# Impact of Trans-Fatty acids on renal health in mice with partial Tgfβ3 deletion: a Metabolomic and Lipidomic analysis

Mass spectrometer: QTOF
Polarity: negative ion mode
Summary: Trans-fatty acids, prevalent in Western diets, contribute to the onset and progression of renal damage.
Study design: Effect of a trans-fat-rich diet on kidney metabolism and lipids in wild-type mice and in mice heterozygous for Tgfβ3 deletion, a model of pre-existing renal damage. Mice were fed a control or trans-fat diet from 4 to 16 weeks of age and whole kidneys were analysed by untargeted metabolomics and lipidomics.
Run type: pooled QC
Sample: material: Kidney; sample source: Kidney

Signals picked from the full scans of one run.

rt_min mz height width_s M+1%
11.76 764.563 1.3e3 22 -
11.78 765.575 2.3e3 27 -
11.78 176.950 1.3e3 71 -
11.78 310.931 1.2e3 212 -
11.81 763.560 2.7e3 21 -
11.83 191.954 2.7e3 756 -
11.83 465.920 1.4e3 240 -
11.83 162.839 1.2e3 92 -
11.83 307.969 1.1e3 192 -
11.83 93.035 1.0e3 43 -
11.85 459.004 3.6e3 243 -
11.85 292.981 1.3e3 21 -
11.85 189.932 1.2e3 121 -
11.86 182.897 1.1e3 71 -
11.88 172.867 1.1e3 367 -
11.90 374.955 3.0e3 159 -
11.90 855.502 1.2e3 20 55
11.91 521.992 2.7e3 162 -
11.93 329.958 1.6e3 163 -
11.93 363.928 1.2e3 161 -
11.95 126.881 2.9e3 697 -
11.95 221.975 1.3e3 8 -
12.00 376.951 1.8e3 155 -
12.00 248.963 1.6e3 37 -
12.00 745.500 1.3e3 6 52
12.00 300.937 9.9e2 219 -
12.01 181.926 2.0e3 248 -
12.03 330.954 2.2e3 156 -
12.03 301.932 1.7e3 166 -
12.03 327.185 1.2e3 206 -
12.05 878.088 1.5e3 186 70
12.08 448.976 1.8e3 215 -
12.08 377.948 1.0e3 109 -
12.10 467.918 9.9e2 165 -
12.11 256.935 1.9e3 155 -
12.11 144.943 1.1e3 23 -
12.11 698.557 1.1e3 15 56
12.13 128.878 2.3e3 511 -
12.15 218.885 1.1e3 127 -
12.16 173.871 1.8e3 411 -
12.16 598.008 1.3e3 167 44
12.18 534.489 2.3e3 14 32
12.18 523.989 1.5e3 159 -
12.18 402.976 1.3e3 170 -
12.21 597.484 1.4e3 15 49
12.23 669.383 2.2e3 18 45
12.23 430.047 1.1e3 164 -
12.25 693.471 1.1e3 21 -
12.30 235.926 2.8e3 29 -
12.30 570.465 1.1e3 15 -
12.31 798.529 1.5e3 28 -
12.31 255.944 1.2e3 8 -
12.33 867.519 2.8e3 28 -
12.33 281.968 1.1e3 9 -
12.35 853.578 1.0e3 43 -
12.36 296.992 1.2e3 242 -
12.36 659.512 9.9e2 7 -
12.40 807.506 2.3e3 31 -
12.40 783.535 1.1e3 23 -
12.41 689.551 2.1e3 24 -
12.41 110.982 1.7e3 215 -
12.43 755.078 2.4e3 292 -
12.43 946.504 1.7e3 31 -
12.43 1013.496 1.2e3 34 -
12.45 877.523 3.6e3 26 -
12.45 983.462 1.8e3 30 -
12.45 963.484 1.5e3 24 56
12.45 1051.450 1.2e3 28 -
12.45 1019.512 1.2e3 37 -
12.46 829.096 3.4e3 287 82
12.46 915.476 3.4e3 24 42
12.46 914.470 1.9e3 27 -
12.46 861.544 1.3e3 32 74
12.46 898.490 1.0e3 27 -
12.48 960.476 3.2e3 25 81
12.48 533.022 2.8e3 246 -
12.48 951.526 2.5e3 36 55
12.48 843.514 2.4e3 31 58
12.48 739.535 2.1e3 25 -
12.48 756.076 2.1e3 147 -
12.48 896.498 1.8e3 26 -
12.48 1028.461 1.4e3 26 96
12.48 829.500 1.4e3 23 47
12.48 743.487 1.3e3 33 -
12.48 806.531 1.1e3 65 -
12.50 764.554 2.1e3 30 48
12.50 782.532 2.1e3 25 -
12.50 842.493 1.7e3 25 -
12.50 906.538 1.6e3 20 51
12.50 890.488 1.4e3 30 86
12.50 808.511 1.3e3 34 -
12.50 805.526 1.1e3 17 -
12.51 831.511 1.2e3 25 -
12.51 1450.134 1.1e3 16 93
12.53 568.495 1.7e3 11 -
12.53 814.105 1.2e3 256 -
12.53 311.962 1.2e3 255 -
12.53 598.504 1.2e3 12 -
12.53 740.087 1.0e3 254 72
12.53 863.537 9.9e2 33 -
